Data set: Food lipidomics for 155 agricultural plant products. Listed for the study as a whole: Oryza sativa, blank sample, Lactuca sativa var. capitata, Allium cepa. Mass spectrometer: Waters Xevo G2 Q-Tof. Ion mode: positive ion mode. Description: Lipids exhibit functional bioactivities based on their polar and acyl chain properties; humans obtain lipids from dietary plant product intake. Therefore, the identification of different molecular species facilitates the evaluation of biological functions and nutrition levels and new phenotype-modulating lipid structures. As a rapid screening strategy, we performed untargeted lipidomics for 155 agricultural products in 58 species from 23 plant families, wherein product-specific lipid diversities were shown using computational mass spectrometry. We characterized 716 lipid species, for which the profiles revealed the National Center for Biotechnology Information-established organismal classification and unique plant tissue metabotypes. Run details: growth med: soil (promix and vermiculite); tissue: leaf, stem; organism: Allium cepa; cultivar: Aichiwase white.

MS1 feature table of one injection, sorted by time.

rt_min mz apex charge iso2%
0.25 138.055 9.3e2 - -
0.25 240.153 4.5e2 - -
0.25 145.051 3.8e2 - -
0.27 557.015 1.5e3 - -
0.27 679.048 1.2e3 - -
0.27 197.044 6.7e2 - -
0.31 215.055 1.6e3 - -
0.31 531.030 1.4e3 - -
0.31 321.011 1.3e3 - -
0.31 452.996 1.3e3 - -
0.31 121.065 1.2e3 - -
0.31 113.061 1.2e3 - -
0.31 287.052 1.1e3 - -
0.31 443.001 1.1e3 - -
0.31 185.152 1.0e3 - -
0.31 461.007 1.0e3 - -
0.31 431.029 8.3e2 - -
0.31 713.036 8.0e2 - -
0.31 170.080 7.6e2 - -
0.31 213.183 7.4e2 - -
0.31 183.137 6.6e2 - -
0.31 683.060 5.9e2 - -
0.35 143.000 1.6e3 - -
0.35 339.021 1.3e3 - -
0.35 695.028 1.2e3 - -
0.35 115.058 1.2e3 - -
0.35 147.047 1.0e3 - -
0.35 431.057 9.6e2 - -
0.35 114.040 9.5e2 - -
0.35 435.023 9.4e2 - -
0.35 128.028 7.4e2 - -
0.38 566.995 1.5e3 - -
0.38 233.011 1.3e3 - -
0.38 445.019 1.3e3 - -
0.38 437.039 1.2e3 - -
0.38 142.998 1.2e3 - -
0.38 353.040 1.0e3 - -
0.38 165.019 9.0e2 - -
0.38 147.031 7.8e2 - -
0.38 158.995 6.2e2 - -
0.42 104.983 1.6e3 - -
0.42 147.010 1.5e3 - -
0.42 136.956 1.0e3 - -
0.42 432.075 7.6e2 - -
0.42 173.047 7.3e2 - -
0.45 201.040 1.1e3 - -
0.45 154.966 5.5e2 - -
0.45 137.097 4.9e2 - -
0.45 183.032 4.9e2 - -
0.45 268.922 3.9e2 - -
0.45 384.084 3.0e2 - -
0.45 228.191 2.9e2 - -
0.48 199.180 1.5e3 - -
0.48 226.972 1.2e3 - -
0.48 589.023 8.7e2 - -
0.48 432.936 8.3e2 - -
0.48 224.955 7.9e2 - -
0.48 649.073 7.1e2 - -
0.48 139.111 6.0e2 - -
0.48 121.102 4.7e2 - -
0.48 149.024 4.3e2 - -
0.48 179.001 4.3e2 - -
0.48 607.034 4.3e2 - -
0.48 163.001 3.1e2 - -
0.51 175.112 1.1e3 - -
0.51 469.008 4.2e2 - -
0.53 199.134 1.3e3 - -
0.53 137.060 8.2e2 - -
0.53 476.989 5.3e2 - -
0.54 226.966 1.3e3 - -
0.54 113.097 6.7e2 - -
0.54 487.046 6.5e2 - -
0.54 204.140 3.4e2 - -
0.56 249.207 1.1e3 - -
0.56 318.103 3.8e2 - -
0.56 350.949 3.4e2 - -
0.58 147.117 1.3e3 1 -
0.58 227.165 8.6e2 - -
0.58 388.980 4.9e2 - -
0.58 332.978 4.7e2 - -
0.58 275.204 3.9e2 - -
0.59 213.186 1.0e3 - -
0.59 348.958 9.0e2 - -
0.59 460.993 4.7e2 - -
0.59 155.969 4.4e2 - -
0.60 625.210 7.6e2 - -
0.60 171.084 7.2e2 - -
0.60 170.128 4.6e2 - -
0.60 373.010 3.7e2 - -
0.62 521.012 4.1e2 - -
0.62 169.163 3.6e2 - -
0.63 358.014 6.0e2 - -
0.63 397.041 2.7e2 - -
0.64 186.110 3.8e2 - -
0.65 118.086 4.6e2 - -
0.65 170.131 4.1e2 - -
0.65 436.946 3.0e2 - -
0.66 271.205 1.5e3 - -
0.66 302.073 5.5e2 - -
0.66 415.069 4.6e2 - -
0.67 269.153 7.5e2 - -
0.67 350.956 4.2e2 - -
0.67 211.126 3.6e2 - -
0.67 188.960 6.7e2 - -
0.67 197.192 4.8e2 - -
0.68 165.041 5.0e2 - -
0.68 190.955 3.8e2 - -
0.68 155.979 2.8e2 - -
0.69 323.115 5.8e2 - -
0.69 282.991 5.4e2 - -
0.69 518.023 5.2e2 - -
0.70 348.955 5.7e2 - -
0.70 196.141 2.7e2 - -
0.71 388.988 8.1e2 - -
0.72 332.277 1.0e3 - -
0.72 147.933 6.4e2 - -
0.72 519.042 4.0e2 - -
0.73 519.013 1.3e3 - -
0.73 473.115 4.2e2 - -
0.73 197.186 3.8e2 - -
0.74 425.088 8.4e2 - -
0.74 228.065 6.9e2 - -
0.74 471.141 6.1e2 - -
0.74 197.001 5.7e2 - -
0.74 374.995 2.8e2 - -
0.75 115.075 3.9e2 - -
0.76 330.265 9.0e2 - -
0.76 203.054 5.2e2 - -
0.76 203.037 5.1e2 - -
0.76 129.102 3.2e2 - -
0.77 218.153 1.6e3 1 -
0.77 343.228 1.0e3 - -
0.77 464.924 9.2e2 - -
0.77 268.005 3.4e2 - -
0.77 115.060 3.3e2 - -
0.77 146.982 2.9e2 - -
0.77 389.984 2.8e2 - -
0.78 211.126 3.6e2 - -
0.78 283.199 2.7e2 - -
0.79 185.109 1.2e3 - -
0.79 485.040 3.6e2 - -
0.79 381.016 3.0e2 - -
0.80 381.066 5.5e2 - -
0.80 190.960 4.7e2 - -
0.80 467.934 4.3e2 - -
0.80 520.023 3.9e2 - -
0.80 231.193 2.8e2 - -
0.80 288.289 1.1e3 - -
0.80 170.128 4.6e2 - -
0.80 397.048 3.4e2 - -
0.81 332.274 1.1e3 - -
0.81 145.015 1.0e3 - -
0.81 253.178 8.1e2 1 -
0.81 214.189 5.7e2 - -
0.83 422.951 7.1e2 - -
0.84 268.992 5.5e2 - -
0.84 179.001 3.4e2 - -
0.85 163.028 4.6e2 - -
0.85 230.249 4.1e2 - -
0.85 113.096 4.0e2 - -
0.85 258.121 3.2e2 - -
0.85 386.971 1.0e3 - -
0.85 129.036 7.3e2 - -
0.85 468.929 4.0e2 - -
0.86 129.039 5.4e2 - -
0.86 194.997 4.2e2 - -
0.86 147.028 3.4e2 - -
0.86 185.109 3.1e2 - -
0.86 552.008 3.1e2 - -
0.86 413.304 7.3e2 - -
0.86 149.933 6.4e2 - -
0.86 214.185 4.3e2 - -
0.87 197.001 5.3e2 - -
0.87 343.224 4.6e2 - -
0.87 179.005 3.1e2 - -
0.87 181.123 1.1e3 - -
0.87 147.930 8.3e2 - -
0.87 267.999 3.3e2 - -
0.87 425.113 2.8e2 - -
0.87 227.165 1.6e3 - -
0.87 354.995 6.3e2 - -
0.87 149.025 4.0e2 - -
0.87 465.919 3.7e2 - -
0.87 545.050 3.1e2 - -
0.88 388.978 9.9e2 - -
0.88 235.030 8.1e2 - -
0.88 395.293 7.1e2 - -
0.88 518.021 5.5e2 - -
0.88 115.039 4.4e2 - -
0.88 389.990 3.1e2 - -
0.88 131.054 1.1e3 - -
0.88 118.085 6.3e2 - -
0.88 288.287 6.1e2 - -
0.88 426.997 3.8e2 - -
0.88 333.282 2.9e2 - -
0.89 325.238 7.5e2 - -
0.89 518.012 6.7e2 - -
0.89 188.961 5.1e2 - -
0.89 161.010 3.7e2 - -
0.89 249.197 2.9e2 - -
0.89 548.987 8.9e2 - -
0.89 422.945 8.8e2 - -
0.89 228.171 5.8e2 - -
0.89 149.931 5.1e2 - -
0.89 171.134 4.9e2 - -
0.89 170.129 3.7e2 - -
0.89 357.014 3.0e2 - -
0.89 176.983 2.9e2 - -
0.89 115.059 2.8e2 - -
0.90 293.210 1.0e3 - -
0.90 532.999 2.7e2 - -
0.91 550.999 9.9e2 - -
0.91 298.967 7.8e2 - -
0.91 144.983 7.2e2 - -
0.91 521.018 3.2e2 - -
0.92 190.957 6.1e2 - -
0.92 220.170 5.3e2 - -
0.92 344.939 1.4e3 - -
0.92 401.043 6.0e2 - -
0.92 420.959 5.4e2 - -
0.92 549.986 4.1e2 - -
0.92 136.957 4.1e2 - -
0.92 582.968 2.9e2 - -
0.93 709.405 7.9e2 - -
0.93 413.310 6.7e2 - -
0.93 171.148 4.8e2 - -
0.93 418.951 4.6e2 - -
0.94 342.938 9.4e2 - -
0.94 294.212 5.2e2 - -
0.94 395.282 3.6e2 - -
0.94 155.974 3.5e2 - -
0.95 317.198 1.3e3 - -
0.95 739.420 8.0e2 1 -
0.95 578.968 3.7e2 - -
0.95 191.056 3.6e2 - -
0.98 221.119 9.2e2 - -
0.99 294.207 7.8e2 - -
0.99 221.115 6.8e2 - -
0.99 194.999 3.4e2 - -
0.99 401.037 3.0e2 - -
1.02 418.941 4.5e2 - -
1.02 519.004 3.9e2 - -
1.04 235.029 6.4e2 - -
1.04 552.994 6.1e2 - -
1.04 388.989 5.8e2 - -
1.04 170.133 3.5e2 - -
1.04 391.270 3.3e2 - -
1.05 203.056 8.5e2 - -
1.05 420.957 7.3e2 - -
1.05 170.125 5.2e2 - -
1.05 323.213 4.3e2 - -
1.05 188.956 3.7e2 - -
1.05 176.987 3.6e2 - -
1.05 182.987 3.5e2 - -
1.06 147.932 7.0e2 - -
1.06 709.430 6.2e2 - -
1.06 395.294 6.1e2 - -
1.06 548.990 3.0e2 - -
1.07 413.304 9.8e2 1 -
1.08 309.224 8.2e2 - -
1.08 241.202 5.7e2 - -
1.10 188.959 5.3e2 - -
1.10 115.062 3.5e2 - -
1.10 251.004 2.7e2 - -
1.11 709.413 1.4e3 - -
1.11 420.964 5.5e2 - -
1.12 404.981 1.1e3 - -
1.12 168.929 6.7e2 - -
1.12 268.994 3.0e2 - -
1.12 553.002 8.1e2 - -
1.12 519.039 4.2e2 - -
1.12 190.963 3.8e2 - -
1.12 364.265 3.2e2 - -
1.12 163.026 2.7e2 - -
1.13 599.409 6.2e2 - -
1.13 732.412 4.2e2 - -
1.13 418.949 3.5e2 - -
1.13 118.087 5.1e2 - -
1.13 498.890 5.1e2 - -
1.13 691.438 4.3e2 - -
1.13 390.978 3.7e2 - -
1.13 270.318 1.3e3 - -
1.13 298.971 9.9e2 - -
1.13 420.953 6.5e2 - -
1.13 388.976 3.7e2 - -
1.13 298.196 3.6e2 - -
1.13 691.426 3.6e2 - -
1.14 171.151 3.9e2 - -
1.14 413.292 3.5e2 - -
1.14 373.248 3.0e2 - -
1.14 406.981 2.9e2 - -
1.14 159.083 2.7e2 - -
1.14 410.969 2.7e2 - -
1.14 551.998 5.4e2 - -
1.14 406.975 4.1e2 - -
1.14 129.105 3.0e2 - -
1.14 600.420 3.0e2 - -
1.15 633.418 4.9e2 - -
1.15 277.214 4.1e2 - -
1.15 347.246 3.5e2 - -
1.15 267.184 2.8e2 - -
1.15 213.185 2.7e2 - -
1.15 376.911 1.3e3 - -
1.15 203.060 5.7e2 - -
1.15 519.007 4.7e2 - -
1.15 517.015 4.6e2 - -
1.15 642.938 3.7e2 - -
1.15 145.018 3.3e2 - -
1.16 270.315 1.6e3 - -
1.16 129.034 3.5e2 - -
1.16 332.931 2.8e2 - -
1.17 170.129 5.1e2 - -
1.17 187.124 3.6e2 - -
1.17 136.956 5.8e2 - -
1.17 600.404 4.2e2 - -
1.17 199.171 2.8e2 - -
1.17 374.913 1.2e3 - -
1.18 298.967 7.8e2 - -
1.18 155.143 6.7e2 - -
1.18 146.982 3.2e2 - -
1.18 553.011 3.2e2 - -
1.18 173.154 1.0e3 - -
1.18 149.925 5.2e2 - -
1.18 330.935 3.5e2 - -
1.19 391.264 5.8e2 - -
1.19 237.183 6.8e2 - -
1.19 203.057 6.8e2 - -
1.19 235.023 5.0e2 - -
1.19 268.193 2.8e2 - -
1.20 147.932 8.0e2 - -
1.20 209.153 6.7e2 - -
1.20 694.413 3.7e2 - -
1.20 113.041 9.9e2 - -
1.20 149.014 8.4e2 - -
1.20 327.230 4.0e2 - -
1.20 159.081 3.5e2 - -
1.20 215.198 9.6e2 - -
1.20 203.063 4.4e2 - -
1.20 599.400 4.1e2 - -
1.20 332.938 3.8e2 - -
1.21 155.147 5.7e2 - -
1.21 404.983 4.4e2 - -
1.21 118.091 4.0e2 - -
1.22 298.974 6.1e2 - -
1.22 129.105 2.9e2 - -
1.22 331.102 8.8e2 - -
1.22 200.201 7.0e2 - -
1.22 129.039 3.2e2 - -
1.23 267.174 6.7e2 - -
1.23 211.170 6.1e2 - -
1.23 111.091 3.1e2 - -
1.23 644.921 2.8e2 - -
1.24 207.052 8.0e2 - -
1.24 315.273 5.9e2 - -
1.24 347.068 4.0e2 - -
1.24 194.999 3.1e2 - -
1.24 311.116 1.4e3 - -
1.24 300.989 7.1e2 1 -
1.24 197.000 3.3e2 - -
1.24 215.202 4.3e2 - -
1.24 167.038 3.3e2 - -
1.24 433.001 2.9e2 - -
1.24 391.287 2.8e2 - -
1.25 211.107 7.4e2 - -
1.25 187.137 5.6e2 - -
1.25 711.003 4.2e2 - -
1.25 296.259 3.8e2 - -
1.25 327.234 3.7e2 - -
1.25 181.121 3.2e2 - -
1.25 326.143 8.4e2 - -
1.26 331.096 7.9e2 - -
1.26 191.075 3.2e2 - -
1.26 353.269 2.9e2 - -
1.26 145.013 2.8e2 - -
1.27 332.273 6.6e2 - -
1.27 420.950 3.9e2 - -
1.27 191.065 3.4e2 - -
1.27 129.034 3.1e2 - -
1.28 167.033 3.5e2 - -
1.28 155.048 3.5e2 - -
1.28 206.092 3.3e2 - -
1.28 205.087 1.3e3 - -
1.28 300.994 1.1e3 - -
1.28 113.044 8.5e2 - -
1.28 309.221 3.2e2 - -
1.28 190.958 7.7e2 - -
1.28 118.089 4.6e2 - -
1.28 485.045 3.2e2 - -
1.29 176.989 2.8e2 - -
1.29 518.321 1.3e3 - -
1.29 209.081 1.2e3 - -
1.29 187.132 6.8e2 - -
1.29 171.152 3.8e2 - -
1.29 384.263 3.0e2 - -
1.30 149.932 6.4e2 - -
1.30 269.194 4.6e2 - -
1.30 265.145 4.1e2 - -
1.30 268.193 3.1e2 - -
1.31 150.031 5.8e2 - -
1.31 136.959 3.2e2 - -
